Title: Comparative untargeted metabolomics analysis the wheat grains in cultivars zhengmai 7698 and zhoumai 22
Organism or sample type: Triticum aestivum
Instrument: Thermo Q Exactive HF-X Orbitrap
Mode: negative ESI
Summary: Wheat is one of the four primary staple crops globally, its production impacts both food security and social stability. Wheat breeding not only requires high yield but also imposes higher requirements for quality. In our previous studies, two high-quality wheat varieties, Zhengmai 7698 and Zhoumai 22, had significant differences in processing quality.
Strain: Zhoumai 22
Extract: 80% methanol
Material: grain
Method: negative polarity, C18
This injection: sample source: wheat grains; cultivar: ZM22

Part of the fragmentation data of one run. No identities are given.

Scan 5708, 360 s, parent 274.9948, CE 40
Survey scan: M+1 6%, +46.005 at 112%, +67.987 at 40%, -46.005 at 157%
92.9946(21); 140.9951(18); 142.9916(13); 161.0964(13); 178.9920(18); 194.9895(10);
206.9896(27); 214.9925(39); 226.9929(22); 234.9828(11); 235.0036(28); 254.9903(100);
255.0201(13); 274.9988(79)

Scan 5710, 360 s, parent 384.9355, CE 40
112.9844(100); 173.0034(7); 180.9726(17); 190.9946(7); 221.0029(10); 240.9876(20);
248.9642(11); 260.9941(10); 276.9933(7); 281.0022(10); 301.0022(8); 324.9974(10);
344.9975(10); 364.9987(12)

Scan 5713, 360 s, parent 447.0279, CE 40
146.9603(45); 174.9554(100); 214.9924(32); 234.9983(27); 242.9431(47); 242.9898(13);
262.9925(37); 283.0003(56); 298.9962(13); 300.9934(20); 303.0074(36); 323.0161(30);
343.0227(19); 427.0086(19)

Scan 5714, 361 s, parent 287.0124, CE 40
116.9949(14); 140.9948(12); 154.9918(19); 170.9888(9); 178.9922(25); 190.9921(14);
199.0014(12); 206.9896(25); 216.9889(38); 218.9867(18); 226.9927(39); 238.9921(12);
247.0014(37); 266.9907(100)

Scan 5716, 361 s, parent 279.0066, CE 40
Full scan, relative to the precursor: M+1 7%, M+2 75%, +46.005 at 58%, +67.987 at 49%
68.9945(26); 92.9947(24); 112.9845(25); 116.9946(29); 130.9915(37); 132.9896(35);
145.0072(38); 190.9921(73); 209.0033(24); 211.0002(36); 218.9868(77); 230.9904(26);
238.9933(100); 259.0022(84)

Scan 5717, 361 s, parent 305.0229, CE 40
146.9602(26); 154.9918(34); 174.9551(34); 178.9920(53); 181.0077(29); 201.0161(27);
214.9993(45); 216.9889(72); 220.9834(26); 224.9969(32); 244.9868(70); 256.9874(27);
264.9933(100); 284.9981(50)

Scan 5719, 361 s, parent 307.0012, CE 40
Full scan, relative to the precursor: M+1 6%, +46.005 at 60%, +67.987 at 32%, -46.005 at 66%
102.9556(18); 132.9898(18); 152.9958(27); 173.0021(37); 190.9925(21); 216.9889(54);
218.9868(24); 226.9922(20); 238.9925(21); 240.9891(15); 247.0031(24); 266.9913(100);
286.9993(49); 307.0057(56)

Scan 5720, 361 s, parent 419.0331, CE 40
178.9950(30); 214.9925(75); 228.9886(52); 234.9989(87); 255.0050(100); 266.9906(51);
275.0139(83); 294.9857(57); 295.0216(45); 300.9847(42); 314.9926(49); 373.2656(30);
378.9988(32); 399.0092(33)

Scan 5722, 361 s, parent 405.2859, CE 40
190.9948(9); 215.1321(29); 240.9891(100); 260.9959(65); 276.9936(9); 281.0028(59);
297.0017(9); 301.0109(28); 321.0197(9); 324.9914(14); 344.9936(12); 345.2354(10);
365.0007(17); 385.0105(17)

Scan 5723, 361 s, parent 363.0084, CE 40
158.9777(53); 175.0415(76); 190.9926(85); 214.2355(48); 214.2616(93); 218.9895(56);
238.9928(91); 256.9878(67); 258.9988(56); 274.9926(52); 283.0054(52); 302.9935(100);
322.9953(82); 342.9989(94)

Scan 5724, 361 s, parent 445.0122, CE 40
178.9942(27); 212.9983(28); 217.0109(31); 233.0069(40); 249.0008(31); 252.9929(57);
272.9972(34); 280.9870(29); 300.9954(100); 321.0006(39); 341.0063(33); 364.9923(30);
404.9991(39); 425.0071(44)

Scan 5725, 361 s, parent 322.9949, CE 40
130.9915(27); 178.9921(100); 198.9984(92); 214.9924(53); 216.9891(80); 219.0051(87);
235.0005(37); 239.0130(43); 242.9864(45); 262.9933(66); 282.9854(47); 283.0058(55);
302.9938(50); 303.0133(40)

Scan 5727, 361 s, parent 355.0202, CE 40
190.9921(74); 204.9895(27); 210.9986(100); 226.9920(22); 228.9887(24); 231.0056(83);
251.0132(48); 266.9908(24); 271.0179(20); 274.9938(37); 295.0090(23); 314.9957(29);
335.0002(29); 355.0215(52)

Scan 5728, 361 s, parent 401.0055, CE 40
190.9921(36); 197.0015(30); 217.0109(36); 228.9890(76); 237.0166(37); 248.9956(36);
256.9879(92); 257.0241(30); 276.9901(75); 296.9958(67); 300.9942(32); 361.0011(33);
381.0025(30); 401.0079(100)

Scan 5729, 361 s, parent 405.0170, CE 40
190.9947(10); 214.8259(22); 214.8524(11); 240.9889(100); 260.9953(61); 276.9943(11);
281.0027(53); 301.0131(32); 304.9903(9); 321.0184(8); 324.9968(13); 344.9983(17);
365.0000(15); 385.0009(20)

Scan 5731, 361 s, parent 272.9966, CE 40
116.9947(28); 166.9918(31); 169.0078(16); 178.9917(13); 185.0034(19); 204.9911(39);
205.0099(14); 212.9969(25); 232.9865(77); 233.0062(28); 244.9822(12); 252.9927(85);
253.0155(13); 272.9944(100)

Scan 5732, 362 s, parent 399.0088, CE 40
178.9918(80); 190.9926(70); 206.9873(77); 210.9993(72); 214.9927(82); 226.9933(73);
235.0002(93); 255.0118(75); 290.9921(60); 298.9979(60); 318.9886(89); 338.9953(100);
358.9915(85); 379.0027(99)

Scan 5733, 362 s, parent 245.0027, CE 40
128.9948(20); 154.9918(10); 156.9898(14); 176.9961(23); 178.9919(44); 184.9864(9);
185.0038(19); 197.0026(12); 204.9919(100); 205.0099(26); 215.0904(9); 216.9890(51);
224.9953(73); 225.0156(15)

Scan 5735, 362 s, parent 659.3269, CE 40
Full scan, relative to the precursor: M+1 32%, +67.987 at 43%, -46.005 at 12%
53.9236(29); 59.0129(59); 127.0011(57); 300.9779(100); 487.3328(42)

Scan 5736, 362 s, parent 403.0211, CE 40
116.9957(59); 190.9945(100); 211.0012(66); 218.9899(65); 231.0087(60); 238.9970(96);
259.0010(93); 278.9903(73); 302.9942(65); 314.9920(73); 322.9988(69); 342.9909(81);
362.9991(90); 383.0007(91)

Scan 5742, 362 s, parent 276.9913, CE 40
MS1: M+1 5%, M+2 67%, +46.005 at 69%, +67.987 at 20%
92.9945(13); 140.9948(25); 188.9965(24); 190.9923(20); 192.9889(75); 209.0051(20);
209.0793(14); 216.1165(17); 216.9890(54); 228.9883(50); 236.9951(45); 256.9876(72);
257.0138(23); 276.9945(100)

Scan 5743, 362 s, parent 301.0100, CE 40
116.9948(23); 166.9919(25); 194.9868(21); 197.0024(18); 204.9917(21); 212.9992(17);
215.7645(19); 216.9917(22); 232.9829(48); 240.9886(100); 252.9889(41); 261.0003(61);
280.9885(58); 281.0107(45)

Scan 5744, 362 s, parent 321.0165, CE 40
197.0027(24); 204.9912(23); 212.9967(23); 214.9930(21); 216.9888(47); 233.0068(22);
236.9950(23); 240.9888(100); 252.9875(57); 254.9846(22); 260.9983(60); 280.9878(38);
281.0126(38); 300.9955(54)

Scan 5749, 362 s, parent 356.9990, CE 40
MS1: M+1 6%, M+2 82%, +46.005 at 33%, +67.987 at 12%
92.9946(20); 94.9938(21); 120.9894(18); 128.9958(17); 144.9909(17); 204.9895(24);
232.9825(24); 237.1112(17); 240.9892(25); 268.9830(29); 288.9946(16); 316.9912(28);
336.9995(32); 356.9977(100)

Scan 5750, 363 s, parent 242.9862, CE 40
92.9946(10); 116.9946(5); 118.9652(4); 128.9946(5); 146.9602(23); 166.9919(6);
174.9553(33); 182.9889(4); 194.9871(12); 202.9923(20); 203.0129(4); 222.9828(6);
223.0016(17); 242.9848(100)

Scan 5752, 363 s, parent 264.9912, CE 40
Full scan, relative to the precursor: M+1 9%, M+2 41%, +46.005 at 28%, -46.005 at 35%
68.9946(50); 112.9845(72); 128.9948(9); 176.9961(13); 178.9919(36); 194.9878(10);
197.0023(10); 204.9936(9); 216.0039(7); 216.9890(59); 224.9963(14); 244.9878(56);
245.0150(9); 264.9948(100)

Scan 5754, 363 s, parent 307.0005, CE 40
102.9557(13); 131.0703(18); 134.0364(92); 160.0159(39); 175.0394(100); 190.9928(15);
193.0501(80); 216.9890(46); 218.9866(21); 226.9921(18); 238.9919(15); 247.0025(21);
266.9905(84); 286.9986(38)

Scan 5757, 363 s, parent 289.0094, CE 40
153.1278(29); 154.9918(18); 178.9921(17); 197.1177(50); 200.9967(21); 202.9926(16);
204.9909(19); 215.1285(74); 221.0037(13); 228.9887(100); 240.9886(57); 248.9970(73);
268.9870(41); 269.0128(30)

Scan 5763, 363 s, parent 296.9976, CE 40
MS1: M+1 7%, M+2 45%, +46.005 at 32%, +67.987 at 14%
68.9946(62); 112.9845(100); 140.9948(14); 188.9968(9); 190.9923(18); 209.0027(11);
216.2379(13); 216.9942(9); 228.9885(49); 237.0007(11); 248.9976(15); 256.9883(65);
257.0183(10); 276.9952(54)

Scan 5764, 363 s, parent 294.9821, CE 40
140.9948(15); 178.9923(30); 206.9892(30); 214.9926(27); 226.9923(29); 228.9890(26);
230.9858(100); 234.9828(14); 235.0040(29); 247.0001(14); 254.9901(77); 255.0186(16);
266.9857(22); 274.9983(55)

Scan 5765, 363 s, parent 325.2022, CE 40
128.9958(38); 170.9870(28); 190.9929(32); 216.9918(28); 228.9887(35); 256.9880(43);
264.9937(90); 276.9945(23); 284.9998(46); 289.1808(37); 295.0612(70); 304.9921(58);
310.0856(37); 325.2031(100)

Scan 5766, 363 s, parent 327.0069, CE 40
92.9946(22); 102.9478(21); 146.9376(21); 190.9922(26); 218.9867(29); 238.9968(28);
240.9886(28); 242.9857(100); 247.0031(24); 266.9919(46); 278.9910(21); 286.9998(35);
306.9887(31); 307.0112(22)

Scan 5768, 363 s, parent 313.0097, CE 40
140.9948(26); 178.9921(41); 188.9965(20); 206.9867(24); 214.2001(47); 216.9889(39);
233.0046(21); 244.9872(40); 252.9882(100); 264.9931(31); 269.0467(37); 272.9991(95);
292.9935(57); 293.0065(55)

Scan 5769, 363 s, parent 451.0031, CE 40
214.1903(93); 226.9958(72); 228.9912(36); 240.9887(100); 247.0001(91); 267.0078(81);
278.9842(71); 287.0143(85); 306.9852(99); 307.0208(56); 326.9908(68); 327.0267(34);
346.9968(61); 410.9990(42)

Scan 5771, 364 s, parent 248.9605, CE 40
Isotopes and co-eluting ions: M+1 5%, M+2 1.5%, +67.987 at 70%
112.9845(100); 116.9946(12); 118.9915(7); 140.9948(5); 154.9919(6); 161.0015(4);
178.9921(14); 180.9905(4); 182.9867(8); 188.9967(10); 198.9986(5); 200.9966(6);
209.0030(10); 228.9888(83)

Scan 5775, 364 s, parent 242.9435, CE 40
92.9946(34); 116.9946(12); 118.9651(14); 128.9949(16); 146.9602(69); 166.9920(17);
174.9554(100); 182.9894(12); 194.9872(31); 202.9926(53); 203.0136(10); 214.2160(16);
222.9829(17); 223.0020(50)

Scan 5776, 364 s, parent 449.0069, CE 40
190.9947(20); 214.9949(23); 228.9928(35); 240.9924(35); 261.0009(39); 264.9936(52);
276.9932(22); 300.9892(37); 304.9974(20); 325.0018(20); 389.0049(27); 409.0063(30);
429.0108(39); 449.0135(100)

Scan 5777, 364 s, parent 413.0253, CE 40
200.9989(25); 214.1768(100); 240.9925(41); 249.0005(26); 264.9945(27); 268.9887(51);
276.9949(28); 288.9948(36); 300.9879(30); 345.2277(53); 352.9937(37); 367.2119(49);
372.9997(34); 393.0043(47)

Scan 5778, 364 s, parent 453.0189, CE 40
112.9846(100); 171.1019(18); 180.9726(27); 240.9935(12); 248.9605(34); 268.9895(9);
288.9955(10); 300.9938(16); 304.9896(6); 352.9945(6); 413.0078(5); 421.1886(13);
433.0005(6); 453.0137(24)

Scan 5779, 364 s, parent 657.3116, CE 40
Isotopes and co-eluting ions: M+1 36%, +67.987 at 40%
151.8832(7); 210.0202(9); 214.2419(100); 214.2679(28); 301.0042(26); 335.0165(8);
399.1717(9); 624.6961(10)

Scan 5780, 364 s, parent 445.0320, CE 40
108.9905(41); 214.2256(100); 214.2645(75); 214.9934(41); 217.0108(45); 233.0051(43);
252.9926(73); 280.9850(42); 300.9899(42); 320.9991(66); 341.0056(55); 364.9930(40);
405.0110(83); 425.0156(79)

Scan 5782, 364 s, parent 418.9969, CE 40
214.9922(76); 215.2721(88); 216.9916(25); 228.9889(44); 234.9989(92); 255.0061(100);
266.9847(55); 275.0132(72); 294.9854(63); 295.0217(52); 314.9919(50); 338.9970(24);
378.9969(29); 399.0060(34)

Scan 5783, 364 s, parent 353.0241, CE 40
178.9944(42); 209.0031(34); 216.9888(60); 224.9967(34); 228.9922(93); 248.9955(70);
252.9886(38); 264.9936(100); 266.9856(73); 269.0042(35); 272.9995(45); 292.9902(65);
312.9966(80); 332.9972(87)

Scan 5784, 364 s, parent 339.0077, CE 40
59.0127(34); 116.9947(25); 164.9958(25); 185.0025(24); 200.0085(34); 202.9926(29);
221.1181(64); 250.9932(28); 278.9909(85); 290.9910(27); 298.9924(70); 319.0022(50);
324.0626(33); 339.0103(100)

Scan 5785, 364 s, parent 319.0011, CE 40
116.9947(26); 166.9920(23); 170.9868(36); 190.9931(19); 202.9926(23); 214.9932(37);
230.9900(19); 232.9836(26); 238.9924(30); 250.9924(27); 259.0023(21); 278.9910(100);
298.9922(71); 318.9991(80)

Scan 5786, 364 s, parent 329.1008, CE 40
133.0284(37); 160.0159(26); 175.0394(22); 200.0082(39); 202.9925(15); 227.0345(16);
240.9885(67); 268.9882(57); 271.0250(34); 288.9952(56); 299.0197(87); 308.9962(43);
314.0457(53); 314.0819(100)

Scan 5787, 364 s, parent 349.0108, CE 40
178.9918(31); 202.9918(37); 205.0110(39); 216.9889(49); 240.9932(96); 244.9879(30);
252.9937(36); 264.9936(32); 268.9887(87); 280.9892(32); 288.9960(100); 301.0073(28);
308.9958(77); 328.9934(85)

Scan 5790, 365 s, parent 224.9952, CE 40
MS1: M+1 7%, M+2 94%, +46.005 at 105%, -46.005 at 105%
89.0232(4); 128.9964(8); 154.9918(14); 156.9898(13); 164.9954(12); 176.9962(21);
184.9866(8); 185.0042(16); 197.0053(6); 204.9690(5); 204.9892(100); 205.0094(20);
208.9757(5); 215.1521(6)

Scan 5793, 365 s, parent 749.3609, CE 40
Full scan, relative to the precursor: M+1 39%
57.0337(66); 92.0786(47); 128.1169(47); 129.1698(45); 300.9752(100); 301.0085(96);
355.2896(52); 737.4760(50)

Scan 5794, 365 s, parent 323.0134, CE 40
178.9920(100); 198.9984(95); 213.8185(58); 214.9922(66); 216.9889(94); 219.0053(82);
235.0002(57); 242.9908(60); 262.9931(91); 276.1002(45); 282.9845(54); 283.0092(78);
291.1235(52); 302.9932(98)

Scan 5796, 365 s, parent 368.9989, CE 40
178.9922(46); 185.0012(24); 205.0083(47); 216.9890(90); 225.0155(36); 244.9879(91);
252.9939(29); 264.9904(96); 284.9969(45); 288.9958(26); 300.9987(24); 328.9927(55);
348.9998(53); 369.0015(100)

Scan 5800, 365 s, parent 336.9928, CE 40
166.9920(36); 193.0103(39); 204.9889(61); 215.8325(48); 228.9884(60); 232.9835(78);
240.9886(49); 252.9890(48); 256.9879(62); 266.9909(38); 268.9886(57); 276.9946(84);
296.9989(59); 316.9918(100)

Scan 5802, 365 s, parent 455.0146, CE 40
112.9855(19); 214.1291(19); 214.1666(41); 240.9919(23); 290.9863(100); 300.9853(15);
310.9925(47); 330.9985(49); 351.0096(22); 374.9938(19); 387.2447(24); 394.9970(23);
414.9992(20); 435.0123(27)

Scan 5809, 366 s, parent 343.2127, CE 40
92.9947(8); 146.9865(15); 192.9911(8); 214.9924(14); 216.9891(9); 228.9888(9);
235.0012(11); 242.9855(8); 256.9824(10); 262.9931(15); 283.0040(18); 302.9920(24);
322.9954(21); 343.2129(100)

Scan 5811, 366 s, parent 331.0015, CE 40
178.9923(31); 202.9946(20); 213.7690(27); 214.9933(18); 216.9889(20); 226.9928(19);
240.9888(19); 244.9833(19); 246.9999(21); 250.9935(31); 271.0024(28); 290.9910(100);
310.9972(56); 331.0021(99)

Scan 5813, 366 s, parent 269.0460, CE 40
116.9947(7); 117.0335(14); 149.0235(7); 151.0029(9); 154.9917(13); 178.9920(8);
182.9870(7); 188.9966(7); 209.0030(10); 220.9860(9); 228.9887(61); 240.9886(12);
248.9970(51); 269.0491(100)

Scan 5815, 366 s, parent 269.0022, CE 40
116.9946(11); 117.0334(23); 149.0234(11); 151.0027(14); 154.9918(21); 178.9921(14);
182.9872(11); 188.9964(11); 200.9964(12); 209.0028(15); 220.9865(16); 228.9886(100);
240.9887(17); 248.9967(84)

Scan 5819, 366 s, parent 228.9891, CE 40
92.9945(14); 140.9948(14); 142.9916(8); 161.0011(18); 168.1467(6); 168.9900(8);
178.9921(12); 180.9897(7); 181.0079(13); 188.9965(29); 208.9839(8); 209.0031(31);
212.1371(10); 228.9896(100)

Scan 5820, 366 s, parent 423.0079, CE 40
228.9901(22); 249.0001(12); 278.9860(100); 298.9925(70); 301.0089(13); 314.9940(13);
318.9987(43); 339.0115(15); 342.9907(25); 362.9994(16); 377.2907(28); 382.9962(27);
403.0062(22); 423.0140(72)

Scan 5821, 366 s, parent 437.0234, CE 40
125.0961(32); 160.0161(29); 175.0396(65); 187.0974(26); 252.9891(92); 272.9961(100);
293.0040(73); 313.0089(58); 333.0186(24); 357.0011(21); 377.0019(28); 397.0060(24);
417.0086(27); 437.0233(67)

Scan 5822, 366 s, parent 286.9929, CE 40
140.9947(10); 154.9917(11); 178.9922(24); 192.9887(15); 198.9992(10); 206.9872(19);
216.9889(34); 218.9866(16); 220.9832(10); 226.9927(38); 238.9921(9); 247.0006(36);
266.9903(100); 286.9971(75)

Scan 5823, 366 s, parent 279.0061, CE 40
92.9946(17); 96.9590(40); 116.9947(23); 130.9915(22); 182.9892(14); 190.9923(65);
192.9893(30); 202.9923(15); 211.0013(31); 218.9868(71); 230.9895(18); 231.0106(22);
238.9935(100); 259.0017(85)

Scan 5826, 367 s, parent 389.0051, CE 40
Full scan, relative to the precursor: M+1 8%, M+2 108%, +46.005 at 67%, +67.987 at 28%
92.9947(24); 166.9942(17); 178.9921(26); 214.9954(21); 216.9887(35); 244.9872(19);
252.9935(26); 264.9937(27); 280.9888(21); 300.9913(35); 328.9923(43); 348.9991(39);
369.0023(41); 389.0059(100)

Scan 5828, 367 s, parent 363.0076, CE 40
158.9775(24); 178.9944(15); 190.9927(21); 214.9936(15); 216.1299(17); 228.9894(20);
238.9921(19); 256.9835(25); 262.9916(16); 274.9930(17); 302.9921(63); 322.9918(49);
342.9941(51); 363.0073(100)

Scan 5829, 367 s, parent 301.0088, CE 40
116.9948(23); 166.9920(24); 193.0500(23); 194.9871(19); 197.0030(15); 204.9890(20);
212.9964(15); 214.0504(22); 216.9921(19); 232.9873(39); 240.9886(100); 252.9939(40);
261.0005(56); 281.0084(45)

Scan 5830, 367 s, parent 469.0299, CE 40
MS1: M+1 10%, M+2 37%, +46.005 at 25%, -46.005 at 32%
92.9955(17); 112.9855(16); 214.9949(15); 224.9988(16); 264.9891(100); 278.9874(16);
284.9968(73); 300.9967(36); 305.0037(69); 325.0111(54); 345.0200(35); 348.9963(13);
409.0080(20); 449.0139(29)

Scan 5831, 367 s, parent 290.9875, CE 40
116.9947(12); 154.9920(13); 166.9920(14); 186.9985(22); 202.9925(40); 204.9892(51);
223.0002(28); 230.9902(24); 240.9893(14); 250.9935(49); 270.9828(15); 271.0070(34);
276.1005(10); 290.9917(100)

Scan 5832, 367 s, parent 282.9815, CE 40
166.9919(32); 178.9943(19); 194.9874(41); 202.9924(28); 214.9926(45); 216.9891(69);
222.9834(21); 223.0021(39); 235.0001(22); 242.9912(47); 243.0155(21); 254.9847(23);
262.9984(59); 282.9855(100)

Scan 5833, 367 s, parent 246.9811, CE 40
78.9578(16); 118.9915(16); 128.9948(10); 130.9915(43); 140.9947(29); 176.9958(12);
178.9920(93); 180.9888(28); 187.0023(7); 198.9985(43); 206.9871(72); 207.0078(13);
226.9930(100); 246.9824(21)

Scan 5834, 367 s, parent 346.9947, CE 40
116.9950(19); 190.9931(26); 202.9947(22); 214.9587(55); 218.9896(26); 222.9977(23);
238.9919(43); 240.9886(63); 258.9997(27); 266.9921(33); 278.9910(50); 287.0002(44);
306.9882(100); 326.9954(91)

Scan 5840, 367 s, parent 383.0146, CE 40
190.9920(51); 210.9990(35); 218.9869(42); 238.9930(70); 256.9879(35); 258.9992(56);
279.0118(44); 280.0739(37); 302.9922(57); 322.9963(49); 324.0635(37); 339.0869(100);
342.9966(47); 363.0021(52)

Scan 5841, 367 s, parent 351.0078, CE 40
178.9921(28); 198.9984(17); 206.9870(22); 216.9888(22); 226.9933(31); 240.9886(16);
244.9831(18); 247.0001(43); 267.0128(17); 290.9918(72); 302.9921(15); 310.9934(48);
330.9948(42); 351.0025(100)

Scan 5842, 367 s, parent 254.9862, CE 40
68.9945(5); 92.9946(17); 128.9950(5); 140.9946(5); 166.9937(10); 178.9924(6);
194.9892(13); 204.9910(4); 206.9893(7); 214.9927(28); 215.0130(5); 216.9374(4);
235.0012(20); 254.9896(100)

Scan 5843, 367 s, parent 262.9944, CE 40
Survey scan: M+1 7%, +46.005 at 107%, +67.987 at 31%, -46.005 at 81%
128.9948(19); 156.9900(14); 166.9920(22); 176.9958(9); 178.9921(13); 194.9873(45);
195.0070(8); 202.9924(54); 214.9926(28); 222.9827(15); 223.0015(72); 242.9900(100);
243.0159(31); 262.9968(72)

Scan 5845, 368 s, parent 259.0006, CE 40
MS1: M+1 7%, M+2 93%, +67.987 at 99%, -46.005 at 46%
102.9475(13); 118.9942(12); 140.9951(12); 142.9917(13); 146.9379(14); 173.0601(23);
188.9973(20); 190.9923(50); 192.9888(46); 211.0013(18); 215.0703(13); 218.9867(45);
238.9931(69); 259.0038(100)

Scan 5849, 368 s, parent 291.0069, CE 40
116.9947(17); 154.9919(28); 166.9939(21); 186.9987(36); 202.9925(75); 204.9889(92);
207.0075(19); 223.0001(53); 230.9858(51); 240.9889(34); 242.9901(20); 250.9933(100);
270.9831(37); 271.0078(70)

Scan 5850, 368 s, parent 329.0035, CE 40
68.9946(16); 96.9590(23); 112.9846(23); 176.9971(18); 202.9927(19); 240.9885(87);
248.9969(20); 260.9974(19); 268.9824(100); 288.9882(87); 299.0201(26); 308.9961(78);
314.0433(16); 314.0789(23)

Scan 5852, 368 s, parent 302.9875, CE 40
92.9946(18); 166.9922(31); 178.9939(22); 194.9891(19); 214.9946(47); 216.9890(100);
223.0016(22); 235.0011(28); 235.0949(49); 242.9904(36); 254.9895(36); 262.9976(52);
282.9853(93); 283.0146(28)

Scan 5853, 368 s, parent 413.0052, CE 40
240.9887(94); 264.9942(49); 268.9879(58); 269.0473(69); 276.9945(50); 288.9955(82);
300.9951(46); 304.9909(47); 309.0020(51); 312.9969(56); 332.9968(57); 352.9953(98);
373.0009(90); 393.0042(100)

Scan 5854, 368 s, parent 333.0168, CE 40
140.9947(30); 178.9942(56); 188.9960(31); 209.0023(39); 216.9888(60); 224.9962(28);
229.0108(42); 244.9877(48); 252.9934(88); 264.9939(70); 266.9853(48); 272.9998(100);
292.9924(78); 313.0001(82)

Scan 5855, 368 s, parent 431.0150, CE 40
223.0023(4); 225.0553(13); 226.9948(3); 238.9966(4); 240.0467(4); 240.9928(4);
247.0024(4); 269.0140(3); 269.0457(100); 302.9932(4); 350.9988(4); 371.0007(4);
390.9998(4); 411.0082(6)

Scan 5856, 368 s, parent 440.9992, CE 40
92.9954(10); 174.9571(12); 228.9903(10); 257.0075(13); 264.9915(10); 266.9856(21);
300.9954(16); 316.9888(35); 336.9949(16); 373.2596(100); 380.9955(14); 395.2455(17);
401.0013(14); 421.0063(19)

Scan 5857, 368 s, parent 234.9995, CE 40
116.9946(18); 128.9947(22); 164.9952(9); 166.9942(42); 167.0126(9); 167.1068(10);
187.0013(13); 194.9895(64); 195.0078(15); 206.9901(12); 209.1156(19); 214.9933(100);
215.0138(19); 235.0028(78)

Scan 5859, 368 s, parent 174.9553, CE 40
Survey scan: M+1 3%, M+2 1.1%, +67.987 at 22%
118.9652(32); 146.9603(100); 154.9920(5); 160.0887(2); 160.9760(4); 174.9554(16)

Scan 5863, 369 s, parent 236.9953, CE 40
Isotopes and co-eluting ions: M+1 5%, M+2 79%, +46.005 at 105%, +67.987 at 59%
92.9934(3); 140.9947(5); 142.9916(4); 156.9894(4); 166.9920(6); 168.9891(4);
170.9871(7); 176.9962(10); 188.9963(8); 197.0020(13); 208.9837(4); 215.0444(4);
216.9890(100); 236.9960(91)

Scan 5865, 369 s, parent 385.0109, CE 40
112.9845(100); 180.9726(17); 215.7630(10); 240.9879(14); 248.9640(14); 260.9953(8);
264.9953(5); 276.9940(8); 278.9857(7); 281.0033(6); 301.0016(5); 324.9978(11);
344.9991(10); 364.9961(10)

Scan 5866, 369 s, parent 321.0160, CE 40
204.9910(23); 212.9961(23); 214.1860(43); 216.9890(49); 232.9859(24); 236.9948(26);
240.9886(93); 252.9883(72); 254.9853(36); 260.9984(59); 272.9961(29); 280.9882(44);
281.0125(39); 300.9962(100)

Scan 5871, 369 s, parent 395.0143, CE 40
102.9476(44); 146.9378(53); 190.9278(57); 202.9925(20); 240.9881(27); 250.9932(32);
268.9883(23); 270.9993(28); 314.9937(41); 327.2182(47); 334.9885(38); 354.9959(34);
375.0020(44); 395.0094(100)

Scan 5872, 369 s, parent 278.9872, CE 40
92.9947(8); 96.9590(13); 116.9946(12); 130.9917(17); 180.9887(16); 190.9921(29);
192.9889(28); 210.9995(15); 218.9868(31); 230.9895(10); 231.0111(9); 238.9932(48);
259.0022(42); 278.9907(100)

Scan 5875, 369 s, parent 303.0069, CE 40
166.9922(25); 178.9919(23); 198.9988(20); 214.2075(33); 214.9921(44); 216.9890(100);
223.0014(20); 235.0006(33); 235.0952(45); 242.9906(32); 254.9896(38); 262.9974(58);
282.9853(99); 283.0149(28)

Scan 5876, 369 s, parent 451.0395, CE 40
226.9920(67); 240.9898(73); 246.9999(100); 267.0078(89); 278.9846(62); 287.0129(99);
300.9979(48); 306.9857(97); 307.0222(77); 326.9924(66); 327.0281(43); 339.0873(66);
346.9993(51); 410.9983(51)
